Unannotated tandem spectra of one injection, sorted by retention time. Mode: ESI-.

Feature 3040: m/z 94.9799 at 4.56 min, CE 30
mz,intensity
94.9799,100
79.9564,25
76.9691,42

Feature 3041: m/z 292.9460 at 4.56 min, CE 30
mz,intensity
274.8812,100
232.9247,14

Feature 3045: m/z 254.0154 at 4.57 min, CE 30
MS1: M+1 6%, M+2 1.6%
mz,intensity
61.9874,100
61.9557,2

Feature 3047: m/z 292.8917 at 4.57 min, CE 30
mz,intensity
292.8918,24
274.8812,100
232.9247,15

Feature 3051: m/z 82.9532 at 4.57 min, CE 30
mz,intensity
82.9533,100
66.9582,4

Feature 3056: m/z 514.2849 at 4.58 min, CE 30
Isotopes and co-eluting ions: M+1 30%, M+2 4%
mz,intensity
514.2851,100
513.5242,1

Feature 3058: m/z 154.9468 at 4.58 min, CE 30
mz,intensity
154.9468,32
136.9361,3
59.0128,100

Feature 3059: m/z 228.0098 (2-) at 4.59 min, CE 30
mz,intensity
376.0626,15
269.0129,27
228.0098,92
188.5328,6
188.0311,100
185.9989,2
79.9564,45

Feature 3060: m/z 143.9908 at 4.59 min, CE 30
mz,intensity
125.9904,11
99.8754,11
92.8844,8
75.0966,8
71.0128,10
61.9873,100

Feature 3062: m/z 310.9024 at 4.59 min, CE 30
mz,intensity
292.8920,58
274.8813,100
232.9248,3

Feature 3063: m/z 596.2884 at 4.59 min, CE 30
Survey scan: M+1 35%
mz,intensity
536.2667,3
514.2850,100
513.7850,2

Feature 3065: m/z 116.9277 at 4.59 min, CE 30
mz,intensity
116.9276,100
99.9249,11
87.0442,1

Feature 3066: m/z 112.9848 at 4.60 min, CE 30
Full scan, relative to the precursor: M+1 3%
mz,intensity
112.9848,5
68.9948,100

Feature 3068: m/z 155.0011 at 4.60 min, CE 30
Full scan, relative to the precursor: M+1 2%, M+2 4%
mz,intensity
136.9360,3
59.0129,100
58.9835,2

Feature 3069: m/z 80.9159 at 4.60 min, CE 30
mz,intensity
80.9644,1
80.9613,1
80.9159,100
80.8688,2

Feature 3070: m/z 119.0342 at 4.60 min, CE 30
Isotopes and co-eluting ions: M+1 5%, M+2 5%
mz,intensity
116.0850,45
111.9902,48
106.8960,43
91.0655,45
83.9709,47
79.9563,100
63.9772,51
59.0128,41
56.0559,41

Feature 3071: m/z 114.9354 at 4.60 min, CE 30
mz,intensity
114.9356,100
97.9304,1
71.0492,1

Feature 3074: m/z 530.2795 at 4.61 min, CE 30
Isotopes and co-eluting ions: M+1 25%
mz,intensity
530.2799,100
512.7876,3
452.6804,2
429.6603,2
413.8250,4
347.7458,2
244.8076,2
226.9841,5
170.1548,2
122.9750,11

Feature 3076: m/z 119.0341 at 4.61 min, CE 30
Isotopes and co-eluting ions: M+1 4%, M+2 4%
mz,intensity
96.3849,8
95.6851,8
85.5406,9
80.9556,9
79.9564,100
78.4467,9
65.2869,9

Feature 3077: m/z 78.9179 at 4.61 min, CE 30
mz,intensity
78.9622,1
78.9179,100
78.8725,1

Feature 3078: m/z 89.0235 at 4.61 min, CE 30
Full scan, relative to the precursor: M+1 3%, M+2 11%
mz,intensity
89.0235,100
87.0078,1
71.0128,3
70.9309,1
62.0026,1

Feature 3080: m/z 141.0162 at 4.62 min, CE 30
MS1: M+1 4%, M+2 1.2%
mz,intensity
141.0201,30
119.4924,5
67.4384,6
61.1775,6
59.0128,100
52.6408,5
51.1699,5

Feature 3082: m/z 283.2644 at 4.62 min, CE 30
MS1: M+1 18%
mz,intensity
283.2646,100
283.1110,2
282.9563,1

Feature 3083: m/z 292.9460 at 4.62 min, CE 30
mz,intensity
274.8812,100
232.9247,15

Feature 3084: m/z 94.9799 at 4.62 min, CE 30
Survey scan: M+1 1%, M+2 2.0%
mz,intensity
94.9800,100
79.9565,23
76.9692,56

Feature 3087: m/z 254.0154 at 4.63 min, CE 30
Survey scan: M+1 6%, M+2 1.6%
mz,intensity
61.9874,100

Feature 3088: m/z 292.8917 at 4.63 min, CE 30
mz,intensity
292.8918,25
274.8812,100
232.9247,15

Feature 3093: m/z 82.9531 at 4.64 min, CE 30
mz,intensity
82.9533,100
66.9583,4
55.0179,1

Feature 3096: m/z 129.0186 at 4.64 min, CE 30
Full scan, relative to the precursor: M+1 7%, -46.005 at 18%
mz,intensity
129.0189,51
121.0997,30
70.9440,26
67.0179,50
57.0336,100

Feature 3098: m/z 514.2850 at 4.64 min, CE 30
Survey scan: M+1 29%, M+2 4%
mz,intensity
514.2850,100

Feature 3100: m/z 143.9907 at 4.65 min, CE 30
mz,intensity
125.9907,14
99.0536,9
82.9945,8
71.0129,11
61.9873,100

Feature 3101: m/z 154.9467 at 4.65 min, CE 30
mz,intensity
154.9467,32
136.9360,2
59.0128,100

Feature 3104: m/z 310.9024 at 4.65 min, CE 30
mz,intensity
292.8917,56
274.8811,100
232.9247,2

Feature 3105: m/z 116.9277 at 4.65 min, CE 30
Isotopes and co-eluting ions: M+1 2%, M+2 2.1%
mz,intensity
116.9277,100
99.9249,10
87.0443,1

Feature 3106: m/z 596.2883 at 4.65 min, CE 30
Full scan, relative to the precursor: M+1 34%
mz,intensity
536.2681,3
514.2849,100

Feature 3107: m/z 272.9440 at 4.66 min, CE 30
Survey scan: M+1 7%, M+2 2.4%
mz,intensity
80.9159,100
80.8688,2

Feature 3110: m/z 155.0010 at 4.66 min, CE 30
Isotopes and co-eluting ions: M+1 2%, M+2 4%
mz,intensity
136.9360,2
59.0128,100
58.9835,3

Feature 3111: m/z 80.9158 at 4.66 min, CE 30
mz,intensity
80.9645,1
80.9614,1
80.9159,100
80.8688,2

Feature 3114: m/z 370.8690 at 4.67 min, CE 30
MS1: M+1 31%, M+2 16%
mz,intensity
370.8690,100
352.8583,18
292.8919,2
274.8808,1
214.9139,1

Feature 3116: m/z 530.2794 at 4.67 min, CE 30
mz,intensity
530.2802,100
413.8260,2
355.0846,2
300.0371,3
281.1768,2
256.0956,2
226.9837,3
130.0414,2
122.9749,11
89.0745,2

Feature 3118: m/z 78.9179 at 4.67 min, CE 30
mz,intensity
78.9179,100
78.8726,1

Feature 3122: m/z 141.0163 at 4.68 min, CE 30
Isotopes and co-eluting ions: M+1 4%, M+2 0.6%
mz,intensity
141.0201,23
121.1003,6
112.9871,6
85.8757,6
66.0582,5
59.0128,100

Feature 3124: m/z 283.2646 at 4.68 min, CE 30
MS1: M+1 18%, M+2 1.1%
mz,intensity
283.2646,100
283.1107,2

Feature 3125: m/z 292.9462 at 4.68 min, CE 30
mz,intensity
274.8812,100
232.9247,14

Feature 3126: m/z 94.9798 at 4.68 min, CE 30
mz,intensity
94.9799,100
79.9564,22
76.9691,70

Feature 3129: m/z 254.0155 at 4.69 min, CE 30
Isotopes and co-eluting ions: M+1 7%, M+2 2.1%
mz,intensity
61.9874,100
61.9558,2

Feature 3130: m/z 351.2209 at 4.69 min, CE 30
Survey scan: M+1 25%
mz,intensity
351.2178,46
332.8448,9
308.8526,5
292.8917,6
274.8812,4
269.2490,4
269.2127,5
255.2332,100
194.9396,10
176.9289,11

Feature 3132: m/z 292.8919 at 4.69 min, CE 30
mz,intensity
292.8918,24
274.8812,100
232.9247,14

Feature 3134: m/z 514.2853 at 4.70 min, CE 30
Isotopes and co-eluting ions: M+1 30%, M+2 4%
mz,intensity
514.2849,100
513.5272,1

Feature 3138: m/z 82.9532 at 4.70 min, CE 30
mz,intensity
82.9532,100
66.9582,4
55.0179,1

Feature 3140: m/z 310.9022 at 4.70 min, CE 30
mz,intensity
292.8918,57
274.8812,100
232.9248,2

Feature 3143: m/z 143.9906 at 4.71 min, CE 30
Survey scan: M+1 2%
mz,intensity
61.9874,100

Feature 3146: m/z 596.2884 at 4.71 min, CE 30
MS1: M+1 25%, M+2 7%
mz,intensity
536.2667,3
514.2852,100

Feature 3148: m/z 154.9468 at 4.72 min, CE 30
mz,intensity
154.9467,34
136.9361,2
59.0128,100

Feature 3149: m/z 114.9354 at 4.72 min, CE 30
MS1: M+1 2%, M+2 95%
mz,intensity
114.9355,100
97.9305,1

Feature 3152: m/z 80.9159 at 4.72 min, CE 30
mz,intensity
80.9646,1
80.9616,1
80.9159,100
80.8688,1

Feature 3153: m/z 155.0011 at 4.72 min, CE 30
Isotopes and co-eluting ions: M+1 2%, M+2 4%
mz,intensity
136.9360,2
59.0128,100

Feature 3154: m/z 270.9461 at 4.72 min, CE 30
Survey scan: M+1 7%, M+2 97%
mz,intensity
78.9179,100

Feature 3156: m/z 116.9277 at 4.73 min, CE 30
mz,intensity
116.9277,100
99.9249,10
87.0444,1

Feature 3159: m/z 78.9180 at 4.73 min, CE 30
mz,intensity
78.9647,1
78.9179,100
78.8726,1

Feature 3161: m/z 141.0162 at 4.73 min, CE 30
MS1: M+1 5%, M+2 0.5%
mz,intensity
141.0201,24
132.1560,5
120.0609,4
91.9817,5
59.0128,100

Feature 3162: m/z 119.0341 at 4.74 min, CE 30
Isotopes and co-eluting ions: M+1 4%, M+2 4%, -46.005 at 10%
mz,intensity
79.9565,100
59.0131,49

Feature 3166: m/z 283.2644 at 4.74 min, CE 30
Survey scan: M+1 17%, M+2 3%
mz,intensity
283.2646,100
283.1110,2
282.9583,1

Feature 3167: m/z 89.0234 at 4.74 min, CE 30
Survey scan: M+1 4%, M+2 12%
mz,intensity
89.0235,100
71.0129,3
62.0026,1

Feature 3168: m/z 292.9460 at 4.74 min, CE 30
mz,intensity
274.8813,100
232.9247,15

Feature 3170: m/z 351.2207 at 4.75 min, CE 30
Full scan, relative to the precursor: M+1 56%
mz,intensity
351.2176,43
332.8444,9
308.8520,4
292.8914,4
274.8815,5
269.2486,6
255.2331,100
218.9397,4
194.9394,10
176.9287,14

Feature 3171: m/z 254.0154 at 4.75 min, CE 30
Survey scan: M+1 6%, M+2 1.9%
mz,intensity
61.9873,100

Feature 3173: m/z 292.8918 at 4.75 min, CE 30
mz,intensity
292.8918,24
274.8812,100
232.9247,14

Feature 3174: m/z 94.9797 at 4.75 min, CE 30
mz,intensity
94.9799,100
79.9564,19
76.9691,94

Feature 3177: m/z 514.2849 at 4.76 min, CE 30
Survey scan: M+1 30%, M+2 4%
mz,intensity
514.2849,100
513.5336,1

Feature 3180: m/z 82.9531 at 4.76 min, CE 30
mz,intensity
82.9532,100
66.9583,4
55.0179,1

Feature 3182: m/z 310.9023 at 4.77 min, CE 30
mz,intensity
292.8919,59
274.8813,100

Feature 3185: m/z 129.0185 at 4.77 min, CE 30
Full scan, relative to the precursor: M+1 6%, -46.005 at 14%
mz,intensity
129.0186,59
95.0324,22
75.0834,20
67.0179,59
65.0622,22
62.9866,23
57.0335,100

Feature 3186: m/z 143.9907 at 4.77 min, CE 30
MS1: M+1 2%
mz,intensity
71.0129,11
61.9873,100

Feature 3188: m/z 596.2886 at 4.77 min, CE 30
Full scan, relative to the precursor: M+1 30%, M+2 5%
mz,intensity
536.2689,2
514.2848,100
513.7845,3

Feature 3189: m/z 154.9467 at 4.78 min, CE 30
mz,intensity
154.9467,32
136.9360,2
59.0128,100

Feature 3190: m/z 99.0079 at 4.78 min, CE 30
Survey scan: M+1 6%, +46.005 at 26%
mz,intensity
99.0079,94
82.9533,2
71.0128,100
59.0128,4

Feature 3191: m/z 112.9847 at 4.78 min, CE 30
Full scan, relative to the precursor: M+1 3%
mz,intensity
112.9844,5
68.9948,100

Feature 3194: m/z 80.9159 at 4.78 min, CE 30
mz,intensity
80.9646,1
80.9615,1
80.9159,100
80.8688,2

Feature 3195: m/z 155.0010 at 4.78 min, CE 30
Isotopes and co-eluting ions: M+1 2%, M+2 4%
mz,intensity
136.9361,3
59.0128,100

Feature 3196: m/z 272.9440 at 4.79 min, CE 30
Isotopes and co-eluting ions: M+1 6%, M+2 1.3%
mz,intensity
80.9159,100

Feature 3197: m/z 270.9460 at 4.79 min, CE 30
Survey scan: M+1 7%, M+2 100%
mz,intensity
78.9179,100

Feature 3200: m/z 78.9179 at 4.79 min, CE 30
mz,intensity
78.9651,1
78.9621,1
78.9180,100
78.8727,2

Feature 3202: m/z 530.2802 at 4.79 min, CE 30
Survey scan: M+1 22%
mz,intensity
530.2802,100
512.7842,3
463.4094,2
422.4106,2
413.8247,5
243.0607,2
241.2873,2
226.9855,4
226.9712,3
122.9750,11

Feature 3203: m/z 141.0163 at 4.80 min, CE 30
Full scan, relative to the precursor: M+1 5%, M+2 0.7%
mz,intensity
141.0201,31
123.8429,6
121.1060,6
119.9834,5
94.8573,5
86.0459,5
59.0128,100
51.0356,5

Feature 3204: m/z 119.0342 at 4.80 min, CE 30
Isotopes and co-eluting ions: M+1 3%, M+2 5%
mz,intensity
95.9327,63
79.9564,100
59.9636,58
59.0129,84

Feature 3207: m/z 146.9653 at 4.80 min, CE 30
mz,intensity
114.4531,3
107.2828,5
102.4679,3
101.6572,3
94.4259,3
76.8112,3
69.7009,3
61.9873,100
61.5766,3
57.9746,4

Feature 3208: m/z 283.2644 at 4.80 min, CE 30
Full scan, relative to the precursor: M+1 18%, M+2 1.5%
mz,intensity
283.2645,100
236.7614,1

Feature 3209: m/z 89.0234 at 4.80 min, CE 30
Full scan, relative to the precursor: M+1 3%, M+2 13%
mz,intensity
89.0235,100
87.0078,2
71.0128,2
62.0027,1
53.9894,1

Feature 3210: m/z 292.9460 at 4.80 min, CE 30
mz,intensity
274.8813,100
232.9248,14

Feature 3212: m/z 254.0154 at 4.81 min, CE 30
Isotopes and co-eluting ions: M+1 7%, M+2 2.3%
mz,intensity
61.9873,100

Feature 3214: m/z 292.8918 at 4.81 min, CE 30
mz,intensity
292.8918,25
274.8812,100
232.9247,15

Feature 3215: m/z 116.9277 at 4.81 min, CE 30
mz,intensity
116.9277,100
99.9249,10
87.0443,1

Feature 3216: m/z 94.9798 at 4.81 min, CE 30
mz,intensity
94.9798,84
79.9564,13
76.9691,100

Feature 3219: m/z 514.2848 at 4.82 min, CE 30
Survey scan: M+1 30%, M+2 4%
mz,intensity
514.2850,100
513.5327,1

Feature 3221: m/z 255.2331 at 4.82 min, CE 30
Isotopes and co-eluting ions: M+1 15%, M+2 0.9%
mz,intensity
255.2332,100
236.8954,1
194.9395,2
172.9575,8
154.9468,8
99.0080,1
80.9159,20
61.9874,10

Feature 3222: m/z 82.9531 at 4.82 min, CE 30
mz,intensity
82.9532,100
66.9582,4
55.0179,1

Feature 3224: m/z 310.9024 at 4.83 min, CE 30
mz,intensity
292.8917,56
274.8812,100
232.9245,2

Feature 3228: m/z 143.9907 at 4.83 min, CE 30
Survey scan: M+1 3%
mz,intensity
141.9861,9
125.9909,10
75.8788,7
74.0238,8
61.9874,100

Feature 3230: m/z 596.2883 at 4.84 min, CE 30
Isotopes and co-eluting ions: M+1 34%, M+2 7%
mz,intensity
536.2689,3
514.2850,100
513.7858,2

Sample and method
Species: Mus musculus
Acquired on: Thermo Q Exactive HF-X Orbitrap
Run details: material: Liver; treatment: fed (control); genotype: wild type; method: HILIC negative mode; extract: acetonitrile/methanol/water 4/4/2
Study: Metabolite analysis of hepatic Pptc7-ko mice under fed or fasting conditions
